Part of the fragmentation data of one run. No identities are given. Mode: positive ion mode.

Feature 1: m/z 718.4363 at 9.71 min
peak_list = [(195.1417,9),(237.0042,22),(239.0903,27),(240.0892,8),(255.0169,13),(264.9986,10),(267.0874,24),(283.0045,14),(283.2675,8),(292.9929,9),(293.0663,16),(295.1484,34),(311.0017,23),(311.0757,20),(323.1464,33),(325.1944,14),(339.0703,17),(349.1269,21),(367.0672,12),(367.1371,42),(395.1302,9),(398.2198,9),(423.1981,100),(424.2081,27),(425.2093,11),(497.2702,27),(525.2725,11),(667.3198,8)]

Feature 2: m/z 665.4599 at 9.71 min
peak_list = [(121.1025,5),(141.0678,5),(167.1460,7),(177.1059,6),(206.9997,6),(209.1162,6),(213.1641,7),(231.2078,6),(290.2893,6),(325.2018,6),(351.2138,13),(353.2657,6),(365.1357,12),(366.1364,14),(417.4029,7),(449.3214,6),(482.3467,6),(522.4836,12),(523.4741,12),(599.4294,100),(600.4341,26),(601.4500,8),(621.4122,9),(622.4102,11),(663.4104,21),(663.4723,31),(663.5273,7),(665.4633,46)]

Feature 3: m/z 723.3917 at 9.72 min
peak_list = [(97.0623,2),(119.0836,1),(175.1410,1),(265.2538,1),(287.0320,1),(333.0387,3),(337.1050,16),(371.2697,1),(389.1037,2),(413.2625,5),(414.2661,2),(423.2038,2),(424.2036,1),(501.2207,1),(593.2592,3),(599.4274,2),(600.4252,1),(611.2586,6),(612.2816,1),(621.3233,2),(622.3433,1),(667.3303,15),(668.3356,4),(671.3531,2),(719.4991,1),(721.4085,7),(721.4731,2),(723.3913,100)]

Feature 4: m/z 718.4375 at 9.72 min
peak_list = [(184.0708,12),(237.0021,12),(239.0928,36),(255.0146,12),(283.0069,13),(293.0642,27),(295.1592,14),(309.0232,11),(311.0029,16),(311.0775,11),(321.0615,8),(323.1457,55),(325.1994,20),(339.0696,11),(349.1247,16),(367.1378,55),(385.0719,11),(393.2976,18),(395.1316,8),(397.2217,24),(423.2027,100),(424.2005,21),(425.1962,11),(497.2748,28),(498.2799,8),(525.2734,18),(526.2764,8),(715.5294,8)]

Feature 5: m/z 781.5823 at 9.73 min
peak_list = [(115.0764,8),(117.0908,25),(137.1056,4),(157.1212,7),(175.1340,20),(186.1199,8),(233.1745,19),(273.1809,9),(291.2150,12),(349.2597,8),(389.2474,7),(393.2957,100),(394.2945,13),(407.3051,6),(413.2657,59),(414.2600,7),(425.3093,6),(447.2922,7),(466.3429,5),(505.3337,5),(541.3921,4),(563.3810,4),(621.4196,6),(679.4651,4),(737.4948,5),(779.4571,26),(779.5326,4),(781.5770,4)]

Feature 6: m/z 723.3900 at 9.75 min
peak_list = [(149.0534,3),(149.1304,2),(191.1401,3),(263.1865,3),(292.2458,2),(333.0373,4),(337.1033,25),(337.1391,3),(361.1029,4),(361.2752,2),(407.2512,3),(413.2656,18),(414.2711,3),(423.1275,2),(493.2519,3),(565.2601,3),(593.3348,3),(611.2665,4),(620.3300,2),(621.3134,2),(635.4520,2),(667.3360,13),(668.3330,7),(705.4656,2),(719.3961,2),(721.4194,12),(721.4937,2),(723.3931,100)]

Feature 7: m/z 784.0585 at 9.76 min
peak_list = [(99.0793,40),(115.0760,25),(117.0908,100),(157.1032,25),(157.1230,44),(175.1323,73),(184.0717,36),(186.1214,66),(215.1469,26),(233.1721,98),(244.1650,29),(273.1826,39),(291.2150,43),(349.2558,26),(367.2718,21),(389.2499,50),(393.2939,29),(407.2943,33),(425.3096,22),(447.2890,46),(505.3349,51),(506.3399,19),(563.3766,45),(621.4149,26),(679.4592,23),(737.4999,29),(780.4589,31),(784.0609,50)]

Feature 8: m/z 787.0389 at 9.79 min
peak_list = [(117.0916,8),(157.1223,11),(175.1315,25),(184.0715,20),(186.1236,37),(206.1429,9),(215.1426,23),(233.1727,14),(244.1624,10),(273.1833,8),(291.2101,8),(302.2061,10),(331.2095,8),(389.2473,22),(447.2892,26),(503.3192,8),(505.3344,16),(506.3398,10),(563.3723,17),(621.4215,10),(622.4141,8),(679.4576,13),(680.4638,8),(737.4982,8),(783.5920,8),(784.5627,21),(785.0506,9),(787.0398,100)]

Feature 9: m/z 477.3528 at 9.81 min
peak_list = [(111.0830,5),(120.0797,4),(121.1020,3),(133.1021,5),(134.0993,3),(175.1174,5),(177.1687,3),(187.1476,4),(191.0648,3),(193.0919,3),(203.1701,4),(235.0465,3),(235.0932,3),(273.2538,3),(275.1963,3),(290.9653,4),(291.1099,6),(338.1041,4),(347.1758,9),(348.1707,3),(380.3507,3),(445.4026,3),(458.4363,4),(477.3514,100)]

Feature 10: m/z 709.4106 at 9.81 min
peak_list = [(125.0944,4),(184.0705,4),(219.1379,2),(226.0453,3),(297.0278,6),(316.0386,3),(337.1065,7),(338.1015,3),(357.2638,3),(365.1329,21),(366.1417,3),(432.4406,3),(437.2186,3),(467.3013,3),(551.2755,3),(564.5397,6),(565.5284,6),(566.5580,4),(577.2625,3),(653.3444,9),(654.3502,5),(706.1530,6),(706.4830,22),(706.8144,9),(707.1422,5),(707.4006,5),(707.4704,9),(709.4131,100)]

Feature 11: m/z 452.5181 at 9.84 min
peak_list = [(109.0864,2),(109.0978,4),(111.0817,3),(117.0903,3),(119.0819,3),(123.1154,4),(164.1575,2),(184.2080,11),(185.2135,3),(195.1818,2),(309.2296,2),(310.3436,9),(311.3426,2),(312.3603,19),(313.3719,3),(314.1741,2),(372.1840,2),(380.3736,2),(404.3448,3),(450.3594,3),(452.5136,100)]

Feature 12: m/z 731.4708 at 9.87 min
peak_list = [(81.0722,8),(113.0968,11),(133.0867,7),(135.1148,8),(153.0920,7),(157.1221,9),(163.0749,13),(184.0745,81),(203.1433,8),(227.1249,10),(237.1665,8),(250.1174,15),(313.2605,12),(323.0398,8),(323.2515,8),(325.0540,15),(328.2280,8),(337.1080,28),(339.2830,9),(344.3246,8),(345.1316,10),(381.1207,9),(506.3627,9),(543.3631,10),(697.5108,8),(729.4328,10),(729.5296,22),(731.4672,100)]

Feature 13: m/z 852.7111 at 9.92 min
peak_list = [(85.1022,6),(115.0838,6),(123.1174,6),(141.0916,5),(155.0721,6),(173.1293,6),(175.1340,7),(177.1110,6),(227.1325,13),(271.2742,6),(283.1591,6),(283.2619,100),(284.2648,25),(289.1751,9),(417.1318,6),(425.3337,6),(464.3367,6),(470.3538,6),(483.3478,6),(575.5128,6),(670.5982,7),(694.5212,6),(735.5502,6),(793.4150,8),(807.5262,8),(849.6813,8),(850.5695,12),(852.7111,24)]

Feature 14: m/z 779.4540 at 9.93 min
peak_list = [(108.0871,4),(115.0753,6),(117.0893,11),(121.0626,3),(133.0851,4),(137.1032,3),(143.9792,4),(175.1321,10),(184.0710,5),(207.0663,4),(233.1697,11),(277.1800,4),(305.0528,4),(307.2088,3),(323.2556,5),(331.2278,3),(337.1113,8),(357.7625,4),(365.1334,9),(465.3624,6),(504.3203,4),(622.4294,3),(705.3809,7),(723.3868,4),(725.3865,3),(777.4716,4),(777.5601,3),(779.4517,100)]

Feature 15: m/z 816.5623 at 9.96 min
peak_list = [(117.0899,48),(157.1217,32),(175.1329,100),(215.1464,63),(233.1748,71),(234.1771,31),(244.1651,44),(273.1853,51),(309.2242,28),(331.2260,31),(353.0115,25),(389.2503,55),(409.0742,34),(447.2847,44),(505.3297,30),(539.2148,25),(563.3718,36),(564.3787,33),(595.2717,28),(621.4098,46),(679.4586,43),(680.4595,26),(737.5026,39),(813.0722,46),(813.5782,91),(814.5626,42),(814.6223,51),(816.5682,82)]

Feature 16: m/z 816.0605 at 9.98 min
peak_list = [(117.0905,19),(157.1203,24),(175.1310,31),(186.1231,53),(233.1727,14),(244.1705,11),(255.1595,10),(291.2295,14),(302.2055,20),(360.2423,12),(389.2522,25),(418.2827,10),(429.2831,11),(447.2921,34),(448.2912,14),(505.3287,10),(539.2149,13),(563.3734,22),(621.4158,13),(622.4257,13),(679.4618,11),(737.5004,14),(795.5426,29),(813.0800,34),(813.5838,50),(813.6445,39),(814.0825,13),(816.0594,100)]

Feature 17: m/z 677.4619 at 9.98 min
peak_list = [(149.0629,8),(193.0054,4),(209.0816,5),(227.1316,5),(228.1314,5),(235.1717,5),(267.1159,6),(311.2606,6),(337.1039,43),(338.1078,6),(365.1329,100),(366.1360,13),(419.2020,5),(421.2162,5),(489.3661,6),(505.3527,6),(533.3801,5),(535.4695,8),(607.2421,4),(674.4768,11),(674.5306,6),(675.4614,7),(677.4652,48)]

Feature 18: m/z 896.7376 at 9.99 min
peak_list = [(133.0841,9),(183.2132,16),(194.1161,8),(204.1114,7),(222.1411,7),(266.1744,9),(283.2605,100),(284.2652,21),(285.2724,8),(307.2560,7),(308.2202,9),(309.2188,6),(310.2267,8),(371.2404,7),(383.2122,7),(418.3089,7),(425.3715,9),(483.3814,8),(543.3740,7),(583.4290,8),(597.4280,7),(716.9611,7),(815.5424,7),(816.0494,9),(893.6091,7),(893.7190,7),(894.6760,7),(896.7476,26)]

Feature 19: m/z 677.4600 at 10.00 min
peak_list = [(97.1031,6),(109.1026,5),(137.1324,5),(144.0942,6),(159.1164,4),(185.1336,5),(195.1006,16),(206.0919,6),(223.1674,5),(273.1101,4),(337.1008,49),(338.1095,7),(365.1357,99),(366.1391,17),(399.2301,5),(400.2457,5),(421.2155,6),(422.2274,5),(467.3757,11),(489.3543,18),(493.3839,5),(505.3518,9),(511.3523,4),(536.4725,6),(674.4760,4),(675.4349,12),(675.4909,10),(677.4562,100)]

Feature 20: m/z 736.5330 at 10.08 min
peak_list = [(87.0440,6),(184.0735,23),(184.1606,6),(188.1465,6),(210.1535,8),(211.1397,8),(219.1723,8),(266.1768,6),(279.2330,8),(282.2772,6),(291.1935,9),(337.1039,16),(351.1843,7),(414.3076,8),(453.2462,6),(453.2964,8),(484.2066,6),(534.3939,7),(554.5264,6),(572.5084,6),(583.4730,6),(634.4374,6),(678.4528,6),(702.6202,6),(733.4988,8),(733.5416,14),(734.4867,7),(736.5356,100)]

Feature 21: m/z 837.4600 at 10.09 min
peak_list = [(117.0878,4),(118.0265,3),(133.0851,4),(175.1220,4),(177.1271,3),(233.1712,5),(255.2322,3),(263.2922,3),(277.2108,3),(291.2254,4),(309.2363,4),(309.2733,15),(310.2840,13),(311.2979,4),(337.1080,3),(365.1294,3),(381.2697,4),(505.3381,3),(781.4046,5),(782.3991,3),(795.5336,3),(833.5784,7),(834.5896,5),(834.6949,4),(835.4736,18),(835.5752,7),(835.6428,4),(837.4586,100)]

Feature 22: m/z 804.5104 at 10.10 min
peak_list = [(115.0738,11),(175.1338,16),(184.0694,16),(233.1730,15),(251.0192,12),(269.0230,21),(283.2639,56),(291.2117,10),(313.0159,15),(323.0084,10),(325.0951,23),(341.0149,100),(342.0150,24),(359.0237,69),(397.0732,31),(398.0811,11),(415.0873,48),(416.0889,10),(465.3809,11),(471.1470,45),(490.3979,10),(505.3421,14),(527.2143,14),(583.2734,18),(737.5414,17),(801.5357,15),(801.5879,18),(802.5397,10)]

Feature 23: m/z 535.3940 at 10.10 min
peak_list = [(106.0716,6),(107.0882,7),(109.0624,6),(110.8610,5),(146.1058,6),(177.0300,8),(207.0968,5),(211.1756,6),(233.0211,7),(249.1081,5),(251.1273,5),(261.1797,4),(262.2513,5),(277.1739,5),(279.1569,5),(282.2740,5),(291.1980,6),(305.2386,5),(313.2386,7),(325.1980,6),(346.3289,8),(462.3047,5),(475.3723,7),(533.3205,7),(533.3889,62),(535.3959,100)]

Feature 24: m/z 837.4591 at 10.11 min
peak_list = [(115.0773,2),(117.0913,4),(133.0822,3),(175.1350,3),(184.0740,2),(209.1501,3),(291.1939,2),(307.2643,2),(309.2411,2),(309.2762,17),(310.2797,7),(311.2887,5),(312.2946,2),(336.1528,2),(341.0069,2),(491.3586,2),(521.3774,2),(538.2772,2),(611.3735,2),(781.4022,6),(782.3904,3),(833.5927,2),(833.7114,2),(834.5773,4),(834.7046,7),(835.4861,15),(835.5807,4),(837.4592,100)]

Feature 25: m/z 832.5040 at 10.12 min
peak_list = [(111.1142,27),(133.0848,17),(207.1002,16),(279.0830,25),(297.0233,17),(309.2758,88),(323.0052,14),(335.1573,16),(365.1305,15),(379.0637,18),(379.1342,15),(397.0792,15),(407.1297,15),(409.2242,29),(435.1477,19),(435.2007,32),(481.2030,28),(482.2084,16),(491.3737,17),(537.2692,100),(538.2724,48),(583.2838,25),(610.2858,17),(639.3361,99),(640.3267,22),(640.3486,29),(829.6253,43),(832.5132,19)]

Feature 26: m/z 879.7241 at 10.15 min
peak_list = [(119.0755,8),(125.0947,9),(141.0923,14),(164.1085,8),(183.2080,9),(186.1292,10),(187.0990,8),(291.2201,8),(295.2215,9),(309.2774,79),(310.2819,26),(335.2960,8),(337.2363,12),(433.3207,8),(441.3580,10),(451.3531,100),(452.3523,31),(466.2960,10),(469.3652,34),(470.3657,23),(621.4027,8),(621.4421,10),(673.4849,10),(808.5956,20),(823.4759,9),(877.5834,14),(877.6411,15),(879.7346,17)]

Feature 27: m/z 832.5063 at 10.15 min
peak_list = [(143.1027,9),(276.9987,10),(295.0075,15),(309.2784,77),(310.2780,11),(323.0011,8),(350.9916,10),(351.0667,17),(352.0782,8),(360.0296,9),(401.3100,9),(407.1320,19),(409.2126,10),(435.1985,32),(453.1456,15),(453.2123,13),(454.1370,9),(481.2016,27),(482.2158,14),(537.2687,100),(538.2745,20),(539.2826,13),(563.2979,9),(611.3428,14),(639.3365,48),(640.3530,16),(829.6313,25),(830.6516,12)]

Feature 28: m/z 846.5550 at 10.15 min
peak_list = [(245.1090,4),(309.0227,7),(329.2466,6),(337.0297,6),(337.1070,5),(354.9875,5),(355.0288,100),(356.0314,12),(363.2083,5),(365.1324,6),(373.0403,7),(409.0958,4),(411.0876,30),(412.0910,9),(419.3432,6),(429.1064,15),(467.1707,5),(485.1645,16),(533.3827,6),(541.2224,13),(542.2230,11),(597.2811,14),(727.4231,14),(728.4343,6),(842.5778,5),(843.5758,7),(843.6450,9),(844.5764,20)]

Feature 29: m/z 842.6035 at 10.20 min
peak_list = [(117.0900,16),(157.1238,23),(175.1357,66),(186.1212,22),(233.1730,64),(244.1635,30),(251.1835,16),(271.2167,21),(273.1838,35),(291.2137,24),(365.1348,56),(366.1385,18),(389.2524,16),(447.3009,48),(465.3399,22),(497.3221,18),(559.4247,19),(563.3692,17),(737.4872,17),(838.4692,33),(839.4503,29),(839.4928,18),(839.5615,46),(839.6437,100),(840.5522,18),(840.5887,28),(840.6618,42),(842.6082,64)]

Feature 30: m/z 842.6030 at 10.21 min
peak_list = [(99.0815,24),(117.0894,40),(157.1229,56),(175.1317,100),(186.1213,19),(193.1424,27),(233.1738,30),(244.1667,27),(251.1869,22),(273.1856,58),(309.2249,29),(331.2246,42),(365.1458,29),(367.2676,35),(371.2381,23),(389.2480,19),(407.3088,22),(465.3463,28),(505.3399,41),(737.4940,32),(839.4636,21),(839.5645,37),(839.6547,65),(840.1274,31),(840.5768,38),(840.6167,54),(840.6630,37),(842.5983,94)]

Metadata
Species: Homo sapiens
MS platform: maXis
Study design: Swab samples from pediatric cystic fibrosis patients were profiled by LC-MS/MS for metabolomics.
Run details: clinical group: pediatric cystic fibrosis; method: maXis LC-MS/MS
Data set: Pediatric CF samples
